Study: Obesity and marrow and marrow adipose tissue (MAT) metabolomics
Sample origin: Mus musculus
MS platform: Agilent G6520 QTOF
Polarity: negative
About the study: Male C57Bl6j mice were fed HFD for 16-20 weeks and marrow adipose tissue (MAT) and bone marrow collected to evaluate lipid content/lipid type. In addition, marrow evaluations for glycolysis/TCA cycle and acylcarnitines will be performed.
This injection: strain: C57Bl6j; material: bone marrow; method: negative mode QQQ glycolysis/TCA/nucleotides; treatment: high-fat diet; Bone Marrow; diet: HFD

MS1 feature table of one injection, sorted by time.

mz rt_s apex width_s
867.489 398 1.3e3 17
768.536 398 1.3e3 12
937.429 398 1.3e3 9
764.541 398 1.2e3 5
693.051 399 4.5e3 26
250.836 399 4.0e3 51
722.030 399 3.9e3 24
897.906 399 3.6e3 27
884.454 399 3.5e3 14
1121.291 399 3.5e3 22
1113.298 399 3.4e3 23
866.930 399 2.7e3 29
1012.830 399 2.5e3 28
895.909 399 2.5e3 29
665.069 399 2.4e3 27
997.380 399 2.3e3 15
841.943 399 2.2e3 28
426.710 399 2.1e3 31
1176.259 399 2.1e3 8
983.847 399 1.9e3 30
894.911 399 1.8e3 22
134.914 399 1.7e3 52
806.975 399 1.3e3 20
1111.307 399 1.3e3 17
1115.297 400 5.3e3 21
1059.339 400 4.5e3 19
839.945 400 4.0e3 29
869.925 400 3.8e3 24
694.049 400 3.8e3 29
724.028 400 3.1e3 27
780.989 400 2.9e3 26
779.991 400 2.7e3 21
691.055 400 2.6e3 23
424.712 400 1.9e3 43
662.073 400 1.9e3 21
1086.315 400 1.8e3 8
929.881 400 1.8e3 28
1123.289 400 1.7e3 26
871.921 400 1.7e3 25
856.475 400 1.6e3 10
542.628 400 1.5e3 19
155.064 400 1.4e3 7
783.983 400 1.3e3 9
941.414 401 3.9e3 11
838.947 401 3.8e3 26
721.033 401 3.4e3 28
837.949 401 3.3e3 24
695.047 401 3.0e3 27
984.845 401 2.5e3 22
954.868 401 2.4e3 27
1159.723 401 2.4e3 27
865.930 401 2.3e3 21
1101.763 401 2.3e3 22
1058.333 401 2.1e3 8
987.839 401 2.0e3 16
720.036 401 2.0e3 27
600.585 401 1.7e3 29
1099.766 401 1.6e3 34
602.584 401 1.5e3 31
868.927 402 4.0e3 24
867.928 402 3.6e3 30
692.053 402 3.5e3 27
898.905 402 3.3e3 27
1072.785 402 2.7e3 23
1044.803 402 2.5e3 26
924.888 402 2.3e3 25
1041.806 402 2.3e3 17
1158.719 402 1.9e3 25
119.050 402 1.6e3 29
1011.827 402 1.5e3 37
1174.239 402 1.4e3 7
1193.700 402 1.4e3 5
598.590 402 1.2e3 21
810.966 403 3.1e3 29
809.968 403 2.8e3 25
1042.805 403 2.8e3 20
808.970 403 2.5e3 27
836.951 403 2.2e3 26
252.833 403 2.2e3 44
1103.757 403 2.1e3 30
1187.701 403 2.0e3 25
1129.743 403 2.0e3 30
807.971 403 2.0e3 31
308.794 403 1.9e3 50
1070.792 403 1.8e3 24
1046.800 403 1.7e3 26
923.890 403 1.7e3 31
1128.753 403 1.5e3 14
198.956 403 1.5e3 35
896.907 404 3.4e3 26
926.887 404 3.3e3 21
925.887 404 3.3e3 28
840.944 404 3.2e3 24
1014.823 404 3.1e3 27
1057.320 404 3.0e3 8
1013.825 404 2.8e3 26
928.882 404 2.8e3 23
1130.748 404 2.6e3 20
953.870 404 2.3e3 30
568.271 404 2.0e3 42
666.067 404 1.8e3 27
132.921 404 1.8e3 75
782.987 404 1.5e3 28
272.003 404 1.5e3 8
982.851 404 1.4e3 30
1069.786 404 1.3e3 14
1175.238 405 2.8e3 6
1073.782 405 2.7e3 25
1161.719 405 2.0e3 28
484.669 405 1.7e3 37
365.136 405 1.2e3 23
955.865 406 3.1e3 24
1043.805 406 2.9e3 20
1102.763 406 2.8e3 12
1188.702 406 2.6e3 22
899.902 406 2.4e3 14
1071.784 406 2.2e3 27
1191.696 406 2.2e3 17
1100.769 406 2.1e3 24
778.992 406 1.8e3 28
542.629 406 1.3e3 25
927.884 407 3.5e3 22
870.924 407 2.4e3 32
958.861 407 1.8e3 24
366.754 407 1.4e3 37
310.792 407 1.2e3 18
1001.368 408 2.2e3 8
1119.262 410 3.1e3 6
1105.749 410 1.3e3 21
450.666 411 1.8e3 73
1135.879 411 1.2e3 17
1117.245 412 3.5e3 7
1173.188 412 1.9e3 6
867.484 412 1.3e3 55
1178.181 412 1.2e3 8
1113.265 413 2.1e3 7
848.392 413 1.9e3 70
1004.276 413 1.6e3 61
820.416 413 1.3e3 14
762.452 414 2.7e3 63
682.502 415 5.2e3 74
976.292 415 2.5e3 71
614.559 415 2.2e3 76
1150.181 416 2.3e3 16
522.286 416 2.2e3 45
1104.864 416 1.5e3 14
894.914 416 1.4e3 14
1145.521 416 1.2e3 15
883.364 417 6.4e3 56
881.369 417 5.8e3 58
1115.231 417 3.8e3 8
908.349 417 3.6e3 70
975.296 417 1.6e3 59
1059.243 418 3.9e3 58
1142.184 418 3.0e3 62
1177.175 418 1.9e3 9
708.488 418 1.9e3 70
890.497 418 1.7e3 17
1062.235 418 1.7e3 59
1000.281 419 5.4e3 66
999.284 419 5.1e3 68
1117.213 419 4.3e3 48
1003.280 419 2.2e3 63
1068.234 419 2.0e3 57
1087.552 419 1.9e3 52
770.442 419 1.8e3 64
672.518 419 1.7e3 72
455.783 419 1.2e3 33
797.423 420 5.3e3 69
971.301 420 5.1e3 68
1145.179 420 5.0e3 66
1029.260 420 4.7e3 67
1085.223 420 3.5e3 65
390.711 420 2.3e3 80
1105.541 420 1.5e3 50
851.388 421 4.8e3 65
1148.175 421 4.5e3 64
1176.159 421 2.4e3 62
1082.226 421 1.4e3 54
906.349 421 1.4e3 48
1108.869 421 1.2e3 52
740.462 422 5.5e3 75
880.368 422 4.6e3 69
1057.244 422 4.5e3 63
1024.265 422 4.4e3 71
909.347 422 4.0e3 64
1089.218 422 3.5e3 60
544.272 422 3.0e3 46
944.320 422 2.6e3 67
1061.240 422 2.5e3 59
1086.884 422 2.0e3 58
1178.167 422 1.5e3 4
513.743 422 1.4e3 58
540.750 422 1.2e3 14
646.534 423 4.5e3 70
1056.244 423 3.8e3 65
1115.214 423 3.7e3 49
189.029 423 3.5e3 16
967.307 423 2.8e3 61
886.359 423 2.6e3 67
